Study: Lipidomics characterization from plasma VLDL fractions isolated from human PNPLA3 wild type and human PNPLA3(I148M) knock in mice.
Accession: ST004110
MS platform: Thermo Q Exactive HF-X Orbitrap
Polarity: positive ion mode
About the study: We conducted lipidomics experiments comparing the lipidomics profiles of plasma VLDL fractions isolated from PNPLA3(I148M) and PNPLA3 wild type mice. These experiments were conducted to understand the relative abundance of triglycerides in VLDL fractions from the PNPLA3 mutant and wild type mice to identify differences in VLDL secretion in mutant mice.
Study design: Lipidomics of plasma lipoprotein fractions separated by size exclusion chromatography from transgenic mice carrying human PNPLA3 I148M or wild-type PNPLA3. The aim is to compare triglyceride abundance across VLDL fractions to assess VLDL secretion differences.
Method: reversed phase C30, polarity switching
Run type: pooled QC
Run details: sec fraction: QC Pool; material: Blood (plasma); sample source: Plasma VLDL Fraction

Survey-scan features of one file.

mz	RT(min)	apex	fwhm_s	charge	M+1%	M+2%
969.8608	20.72	2.4e5	9	-	-	-
932.8266	20.72	4.5e5	9	1	63	-
881.8063	20.72	2.4e5	11	-	-	-
971.8756	20.72	2.2e5	5	-	-	-
214.2367	20.73	4.1e5	6	-	-	-
714.6544	20.73	2.3e5	9	-	-	-
893.8277	20.73	2.0e5	25	-	-	-
898.7312	20.74	4.5e5	9	-	-	-
923.7435	20.74	2.7e5	14	-	-	-
920.8524	20.74	1.9e5	6	-	-	-
942.8423	20.75	7.1e5	13	-	-	-
884.4137	20.75	4.3e5	7	-	-	-
869.2849	20.75	4.1e5	4	-	-	-
870.2767	20.75	2.7e5	5	-	-	-
885.4281	20.75	2.7e5	5	-	-	-
949.7465	20.75	1.9e5	8	-	-	-
931.8434	20.75	8.4e5	11	-	-	-
960.8546	20.75	4.7e5	11	1	76	-
974.8740	20.75	3.8e5	10	1	88	-
934.8379	20.75	2.9e5	9	-	-	-
672.5252	20.75	2.1e5	57	-	-	-
701.7276	20.75	2.1e5	32	-	-	-
495.4768	20.75	2.0e5	24	-	-	-
541.4490	20.75	1.9e5	16	-	-	-
856.7429	20.76	9.4e5	11	-	-	-
943.8434	20.76	8.5e5	9	1	59	-
892.8237	20.76	7.4e5	25	-	-	-
906.8319	20.76	6.0e5	14	-	-	-
948.8565	20.76	3.3e5	11	1	70	-
219.1960	20.76	2.8e5	11	-	-	-
1049.1307	20.76	2.2e5	6	-	-	-
1284.9167	20.76	2.2e5	14	1	100	-
825.7262	20.76	1.9e5	7	-	-	-
897.7304	20.77	6.2e5	13	-	-	-
659.5991	20.77	2.4e5	30	-	-	-
241.0503	20.77	2.1e5	9	-	-	-
680.6371	20.77	1.9e5	32	-	-	-
899.7351	20.77	1.9e5	8	-	-	-
219.2024	20.77	1.9e5	11	-	-	-
1000.8986	20.78	4.5e5	39	-	-	-
399.2498	20.78	3.2e5	24	-	-	-
675.6565	20.78	2.8e5	35	-	-	-
551.5029	20.79	7.3e5	10	1	46	-
986.8809	20.79	3.8e5	30	-	-	-
302.5568	20.79	3.1e5	8	-	-	-
483.4077	20.79	3.0e5	14	-	-	-
433.4398	20.79	2.1e5	7	-	-	-
571.4595	20.79	1.9e5	6	-	-	-
857.7456	20.79	3.4e5	7	-	-	-
934.7875	20.79	2.9e5	11	-	-	-
517.2556	20.79	2.5e5	30	-	-	-
256.1750	20.79	2.2e5	10	-	-	-
871.7158	20.79	2.0e5	8	-	-	-
229.1990	20.79	1.9e5	7	-	-	-
829.7233	20.80	7.2e5	11	1	51	22
1387.2008	20.80	4.8e5	4	1	120	84
673.6956	20.80	2.9e5	34	-	-	-
610.1830	20.80	2.4e5	22	-	-	-
947.9107	20.80	2.0e5	32	-	-	-
1267.1357	20.80	1.9e5	9	-	-	-
1005.8565	20.81	3.5e5	71	-	-	-
663.6085	20.81	2.2e5	108	-	-	-
214.2421	20.82	4.1e5	7	-	-	-
884.6307	20.82	2.3e5	58	-	-	-
933.7847	20.83	3.9e5	13	-	-	-
261.1322	20.83	1.9e5	6	-	-	-
677.6613	20.84	2.0e5	47	-	-	-
884.8034	20.85	2.0e5	3	-	-	-
1337.1869	20.86	7.8e5	9	1	95	42
214.2385	20.86	2.7e5	4	-	-	-
955.8484	20.87	6.7e5	14	-	-	-
664.6024	20.87	4.4e5	10	-	-	-
728.6329	20.89	3.5e5	8	-	-	-
630.1927	20.89	2.0e5	52	-	-	-
954.8447	20.90	8.2e5	16	-	-	-
730.6490	20.90	3.3e5	21	-	-	-
866.8083	20.91	3.8e5	15	-	-	-
686.6829	20.91	2.5e5	13	1	43	-
684.6591	20.91	1.9e5	12	-	-	-
369.3157	20.91	1.9e5	9	-	-	-
1367.2150	20.92	7.2e5	11	-	-	-
233.2260	20.92	3.1e5	12	-	-	-
229.1944	20.92	2.3e5	12	-	-	-
201.1635	20.93	1.9e5	12	-	-	-
658.6515	20.93	1.9e5	24	-	-	-
217.1947	20.94	2.7e5	11	-	-	-
261.2572	20.94	1.9e5	10	-	-	-
257.2259	20.94	6.6e5	10	1	22	-
243.2105	20.94	6.5e5	11	-	-	-
711.5464	20.94	4.9e5	12	-	-	-
287.2728	20.94	4.4e5	10	-	-	-
259.2416	20.94	4.0e5	11	-	-	-
215.1792	20.94	3.8e5	10	-	-	-
219.2103	20.94	2.8e5	11	-	-	-
305.2469	20.94	2.1e5	8	-	-	-
673.5908	20.95	8.8e5	11	1	42	-
717.6338	20.95	3.7e5	11	-	-	-
746.6579	20.95	3.1e5	5	-	-	-
371.4273	20.95	2.2e5	7	-	-	-
367.2919	20.95	1.9e5	6	-	-	-
865.8038	20.97	9.4e5	14	-	-	-
1041.9336	20.97	2.4e5	6	-	-	-
247.2415	20.97	3.4e5	10	-	-	-
203.1792	20.97	2.7e5	11	-	-	-
369.3726	20.97	2.7e5	12	-	-	-
760.6731	20.97	2.4e5	11	-	-	-
712.5498	20.97	2.4e5	12	-	-	-
273.2572	20.98	3.1e5	13	-	-	-
979.8508	20.98	2.5e5	12	-	-	-
1377.2185	21.01	4.3e5	6	1	100	52
838.7847	21.06	9.0e5	13	1	74	19
980.8603	21.06	2.1e5	16	-	-	-
860.8053	21.07	6.7e5	12	1	62	21
1286.9313	21.07	3.1e5	16	1	95	-
746.6768	21.08	2.8e5	9	-	-	-
981.8616	21.10	2.2e5	21	-	-	-
1288.9423	21.10	2.0e5	22	-	-	-
910.7866	21.11	2.3e5	8	-	-	-
834.7900	21.12	7.7e5	11	1	64	-
785.6796	21.13	1.9e5	11	-	-	-
836.7979	21.14	1.8e5	11	-	-	-
886.8215	21.16	3.3e5	13	1	62	-
1353.2178	21.16	4.1e5	5	-	-	-
907.8422	21.18	6.2e5	12	1	21	-
1354.2217	21.19	3.6e5	5	1	69	-
691.6401	21.20	1.9e5	57	-	-	-
909.7877	21.20	5.8e5	12	-	-	-
633.6337	21.20	2.5e5	57	-	-	-
935.8020	21.20	2.3e5	11	-	-	-
937.8427	21.21	2.9e5	10	-	-	-
883.7717	21.23	5.0e5	11	1	65	-
1292.1957	21.23	3.6e5	9	-	-	-
936.8431	21.24	3.5e5	10	-	-	-
398.3856	21.24	3.4e5	10	-	-	-
881.8273	21.24	4.8e5	11	-	-	-
641.6033	21.24	2.1e5	9	-	-	-
857.7558	21.26	8.0e5	11	-	-	-
1367.2323	21.26	3.6e5	10	-	-	-
579.5357	21.26	3.1e5	11	1	44	-
720.6515	21.26	2.2e5	21	-	-	-
551.5034	21.26	1.9e5	8	-	-	-
959.6516	21.26	1.9e5	34	-	-	-
911.8285	21.27	4.3e5	10	1	65	-
640.6028	21.27	3.3e5	10	-	-	-
1263.1708	21.27	2.4e5	6	-	-	-
397.3823	21.28	1.0e6	10	-	-	-
669.6275	21.28	6.9e5	14	-	-	-
1018.9388	21.28	3.6e5	9	-	-	-
746.6590	21.28	3.4e5	14	-	-	-
705.6926	21.28	2.1e5	74	-	-	-
672.5761	21.29	9.1e5	10	1	27	-
910.8263	21.29	6.1e5	9	-	-	-
1368.2377	21.29	3.7e5	10	-	-	-
287.2728	21.29	3.5e5	11	-	-	-
1320.1554	21.30	1.0e6	11	1	99	49
420.3315	21.30	5.0e5	109	-	-	-
858.7591	21.30	4.9e5	12	1	29	-
247.2416	21.30	2.7e5	11	-	-	-
708.6077	21.30	2.4e5	18	-	-	-
219.2104	21.30	2.1e5	13	-	-	-
217.1948	21.30	2.0e5	10	-	-	-
1264.1742	21.30	1.9e5	11	1	66	-
687.5468	21.30	1.9e5	11	-	-	-
1319.2147	21.31	5.6e5	9	-	-	-
215.1792	21.31	3.7e5	10	-	-	-
760.6738	21.31	2.8e5	14	1	44	-
714.7147	21.31	2.7e5	20	1	64	-
958.6497	21.31	2.4e5	42	-	-	-
273.2572	21.31	2.2e5	12	-	-	-
694.6429	21.32	3.1e5	12	-	-	-
706.6450	21.32	2.1e5	22	-	-	-
243.2105	21.32	5.2e5	10	1	24	-
259.2417	21.32	3.9e5	9	-	-	-
302.5580	21.32	2.5e5	16	-	-	-
233.2261	21.32	2.3e5	11	-	-	-
1369.2416	21.32	2.1e5	9	-	-	-
1341.2182	21.33	9.0e5	12	1	96	59
1017.9351	21.33	4.8e5	10	-	-	-
257.2260	21.33	4.7e5	11	1	24	-
649.5917	21.33	2.4e5	12	-	-	-
229.1945	21.33	1.9e5	8	-	-	-
680.6347	21.34	7.5e5	14	-	-	-
1329.2161	21.34	4.7e5	8	-	-	-
602.5894	21.34	1.9e5	15	-	-	-
203.1792	21.35	2.3e5	12	-	-	-
892.8317	21.39	7.8e5	14	-	-	-
1330.2202	21.39	3.9e5	9	1	48	-
383.3668	21.40	8.3e5	13	-	-	-
893.8353	21.42	5.0e5	15	1	50	-
918.8476	21.42	6.8e5	17	1	69	-
945.8665	21.42	2.9e5	13	1	42	-
384.3701	21.42	2.8e5	12	-	-	-
944.8632	21.45	4.2e5	13	-	-	-
836.8061	21.47	7.5e5	10	1	65	25
730.6841	21.47	2.4e5	14	-	-	-
866.8156	21.49	6.2e5	12	1	58	-
816.7182	21.50	1.9e5	27	-	-	-
797.6874	21.51	1.1e6	12	-	-	-
888.8371	21.51	1.0e6	12	1	60	26
810.7906	21.51	3.3e5	11	1	70	-
976.9998	21.51	1.9e5	22	-	-	-
982.8741	21.52	1.9e5	26	-	-	-
781.6925	21.53	5.9e5	12	-	-	-
798.6907	21.54	5.8e5	12	1	31	-
811.7034	21.54	2.1e5	11	-	-	-
782.6955	21.55	3.6e5	13	-	-	-
760.6913	21.55	2.1e5	11	-	-	-
746.6753	21.56	3.1e5	12	1	48	-
958.8788	21.57	9.6e5	15	1	70	-
1105.1916	21.58	1.9e5	22	-	-	-
960.8846	21.60	2.5e5	14	-	-	-
892.9051	21.60	1.9e5	83	-	-	-
914.8525	21.61	3.2e5	16	-	-	-
965.8687	21.61	2.9e5	11	-	-	-
1288.9459	21.61	1.9e5	34	-	-	-
908.8550	21.62	5.5e5	10	-	-	-
694.6499	21.63	3.6e5	7	-	-	-
397.3824	21.64	6.9e5	8	1	35	-
1352.2911	21.64	2.7e5	6	1	110	55
964.8629	21.66	3.6e5	9	-	-	-
1006.8594	21.66	2.1e5	26	-	-	-
214.2421	21.66	2.1e5	4	-	-	-
733.7243	21.66	1.8e5	80	-	-	-
231.0930	21.69	1.9e5	87	-	-	-
602.5897	21.70	2.2e5	19	-	-	-
546.5272	21.70	2.1e5	21	-	-	-
938.8547	21.70	6.2e5	9	1	71	52
336.3102	21.70	4.7e5	455	-	-	-
630.6207	21.70	2.1e5	17	-	-	-
305.2681	21.71	3.7e5	188	-	-	-
885.7870	21.72	2.6e5	11	1	67	-
566.5399	21.72	2.5e5	208	-	-	-
392.2873	21.72	2.2e5	44	-	-	-
593.5677	21.73	4.0e5	52	1	43	-
739.7027	21.73	2.9e5	18	1	66	-
638.6267	21.73	2.4e5	217	-	-	-
577.5727	21.73	2.4e5	99	-	-	-
403.2321	21.73	6.1e5	108	-	-	-
537.5056	21.73	5.4e5	230	-	-	-
350.3259	21.73	5.3e5	264	-	-	-
215.1792	21.73	5.1e5	10	-	-	-
273.2572	21.73	4.4e5	9	-	-	-
203.1792	21.73	4.0e5	10	-	-	-
681.4834	21.73	3.4e5	22	-	-	-
341.1083	21.73	3.0e5	122	-	-	-
313.2883	21.73	2.5e5	11	-	-	-
302.5575	21.73	2.5e5	3	-	-	-
445.1197	21.73	2.4e5	24	-	-	-
367.2915	21.73	2.0e5	8	-	-	-
244.2137	21.73	1.9e5	12	-	-	-
283.1747	21.73	1.8e5	86	-	-	-
259.2416	21.74	5.4e5	9	-	-	-
554.1751	21.74	4.6e5	164	1	50	-
658.6497	21.74	4.4e5	11	1	42	-
247.2416	21.74	3.7e5	12	-	-	-
229.1943	21.74	3.2e5	10	-	-	-
717.7275	21.74	2.8e5	19	-	-	-
605.6034	21.74	2.4e5	71	-	-	-
205.1948	21.74	2.1e5	11	-	-	-
696.7582	21.74	2.0e5	17	-	-	-
686.6832	21.74	1.9e5	17	-	-	-
511.4897	21.74	1.9e5	6	-	-	-
674.6712	21.75	9.8e5	11	-	-	-
481.4431	21.75	5.9e5	231	1	34	-
1325.2705	21.75	5.5e5	11	-	-	-
338.3411	21.75	5.3e5	20	-	-	-
670.6389	21.75	3.8e5	13	-	-	-
233.2261	21.75	3.4e5	12	-	-	-
715.7119	21.75	3.1e5	13	-	-	-
743.6769	21.75	3.0e5	18	-	-	-
742.7469	21.75	2.9e5	18	1	61	-
217.1948	21.75	2.5e5	11	-	-	-
770.7781	21.75	2.2e5	23	-	-	-
371.3151	21.75	2.2e5	46	-	-	-
969.8864	21.75	1.9e5	35	-	-	-
1316.2938	21.76	8.0e5	11	1	95	49
391.2837	21.76	7.5e5	147	-	-	-
257.2260	21.76	7.4e5	10	-	-	-
287.2728	21.76	7.2e5	10	-	-	-
419.3149	21.76	6.9e5	19	-	-	-
689.6949	21.76	6.0e5	14	1	61	-
725.6870	21.76	3.6e5	15	-	-	-
1019.9504	21.76	3.5e5	11	1	75	-
219.2104	21.76	2.9e5	12	-	-	-
574.5584	21.76	2.6e5	14	-	-	-
912.6625	21.76	1.9e5	53	-	-	-
509.4745	21.77	7.1e5	229	-	-	-
369.3291	21.77	4.9e5	12	-	-	-
201.1636	21.77	2.7e5	10	-	-	-
243.2105	21.78	8.2e5	12	-	-	-
680.6339	21.78	8.0e5	14	-	-	-
1340.2837	21.78	6.0e5	12	-	-	-
303.1798	21.78	2.9e5	227	-	-	-
549.5415	21.78	2.8e5	230	1	48	-
302.5614	21.78	2.5e5	5	-	-	-
245.2260	21.78	2.2e5	10	-	-	-
343.1537	21.78	2.1e5	29	-	-	-
759.6720	21.78	8.7e5	25	-	-	-
678.6890	21.78	3.3e5	9	-	-	-
386.3773	21.78	2.8e5	13	-	-	-
261.2572	21.78	2.4e5	11	-	-	-
214.2393	21.78	2.2e5	3	-	-	-
1309.2511	21.79	2.8e5	8	1	107	55
510.4769	21.79	2.8e5	147	-	-	-
716.7127	21.79	2.2e5	10	-	-	-
315.1222	21.79	2.1e5	19	-	-	-
726.6906	21.79	2.0e5	15	-	-	-
371.4276	21.80	2.5e5	9	-	-	-
936.9271	21.80	2.5e5	34	-	-	-
649.6304	21.80	2.4e5	230	-	-	-
1319.2336	21.81	7.8e5	11	1	98	60
760.6728	21.81	4.0e5	21	-	-	-
1331.2309	21.81	3.9e5	10	-	-	-
637.6233	21.81	3.3e5	279	-	-	-
1341.2898	21.81	2.9e5	12	-	-	-
723.5105	21.81	2.6e5	21	-	-	-
239.1274	21.81	3.8e5	286	-	-	-
535.5446	21.83	2.2e5	215	-	-	-
251.1489	21.84	4.5e5	254	-	-	-
920.8611	21.84	4.1e5	13	1	59	-
894.8454	21.84	2.8e5	15	-	-	-
946.8782	21.84	2.6e5	17	-	-	-
591.5668	21.84	2.4e5	23	-	-	-
1305.2161	21.84	2.0e5	6	-	-	-
943.8854	21.84	1.9e5	14	-	-	-
1302.2690	21.85	9.0e5	10	1	40	-
1293.2177	21.85	5.6e5	8	1	95	50
866.8454	21.85	3.4e5	10	-	-	-
942.8831	21.86	3.2e5	10	-	-	-
423.4192	21.87	2.2e5	154	-	-	-
895.8500	21.88	2.1e5	13	-	-	-
891.8562	21.89	8.1e5	14	-	-	-
972.8945	21.89	2.0e5	14	-	-	-
964.9612	21.90	2.2e5	79	-	-	-
642.6191	21.90	1.9e5	9	-	-	-
1267.2058	21.91	3.3e5	6	1	97	62
383.3667	21.91	2.8e5	12	-	-	-
565.5574	21.91	2.7e5	9	-	-	-
745.7588	21.92	2.0e5	101	-	-	-
838.8216	21.93	7.1e5	10	1	56	-
960.8934	21.94	5.5e5	13	-	-	-
961.8958	21.97	3.7e5	15	-	-	-
892.8604	21.99	3.1e5	15	-	-	-
934.8771	22.00	6.3e5	12	-	-	-
950.9870	22.02	2.9e5	120	-	-	-
987.9126	22.02	2.1e5	17	-	-	-
384.3251	22.05	3.0e5	201	-	-	-
935.8796	22.06	4.8e5	11	1	37	-
986.9098	22.06	2.7e5	6	-	-	-
435.4558	22.07	2.9e5	146	-	-	-
968.8817	22.07	5.1e5	251	-	-	-
1037.0956	22.09	2.9e5	183	-	-	-
1040.0441	22.09	2.8e5	147	-	-	-
896.9361	22.09	2.3e5	71	-	-	-
760.6886	22.10	2.5e5	4	-	-	-
1068.0761	22.12	2.6e5	118	-	-	-
920.9362	22.15	2.2e5	40	-	-	-
894.9214	22.15	2.2e5	70	-	-	-
746.6743	22.16	3.3e5	24	-	-	-
760.6859	22.16	2.3e5	3	-	-	-
995.0094	22.17	2.5e5	39	-	-	-
937.0067	22.18	7.7e5	215	-	-	-
979.0191	22.18	3.4e5	91	-	-	-
948.8921	22.19	2.2e5	11	-	-	-
938.9466	22.22	2.4e5	111	-	-	-
619.5984	22.22	2.0e5	22	-	-	-
996.0169	22.22	2.0e5	124	-	-	-
918.8830	22.23	9.5e5	13	1	66	-
1096.1085	22.23	2.4e5	40	-	-	-
760.6752	22.23	2.4e5	13	-	-	-
463.4869	22.23	2.2e5	213	-	-	-
1092.1426	22.23	1.9e5	121	-	-	-
897.9406	22.23	1.9e5	72	-	-	-
677.6615	22.24	1.9e5	160	-	-	-
955.9509	22.25	2.1e5	104	-	-	-
880.9427	22.26	4.4e5	144	-	-	-
944.8976	22.26	4.0e5	14	1	88	36
1052.0800	22.26	2.0e5	109	-	-	-
966.9781	22.27	2.5e5	73	-	-	-
967.0421	22.27	2.3e5	157	-	-	-
1010.0674	22.27	2.2e5	121	-	-	-
1152.1694	22.27	1.9e5	112	-	-	-
938.0097	22.27	5.4e5	194	-	-	-
983.9795	22.27	2.6e5	34	-	-	-
909.9779	22.28	4.7e5	177	-	-	-
1024.0485	22.28	2.0e5	105	-	-	-
1021.0204	22.29	2.4e5	78	1	92	-
866.8518	22.33	6.7e5	12	1	71	30
1078.1659	22.33	3.1e5	189	-	-	-
924.9688	22.33	2.8e5	89	1	75	-
1049.1336	22.35	4.9e5	191	-	-	-
908.8974	22.35	2.0e5	20	1	59	-
407.4243	22.36	2.3e5	148	-	-	-
922.9549	22.37	2.6e5	78	-	-	-
1069.0814	22.37	1.9e5	39	-	-	-
1035.0810	22.39	3.0e5	151	-	-	-
948.9668	22.39	2.3e5	90	-	-	-
966.0416	22.42	5.9e5	193	-	-	-
760.6760	22.42	2.2e5	5	-	-	-
962.9055	22.42	2.2e5	12	-	-	-
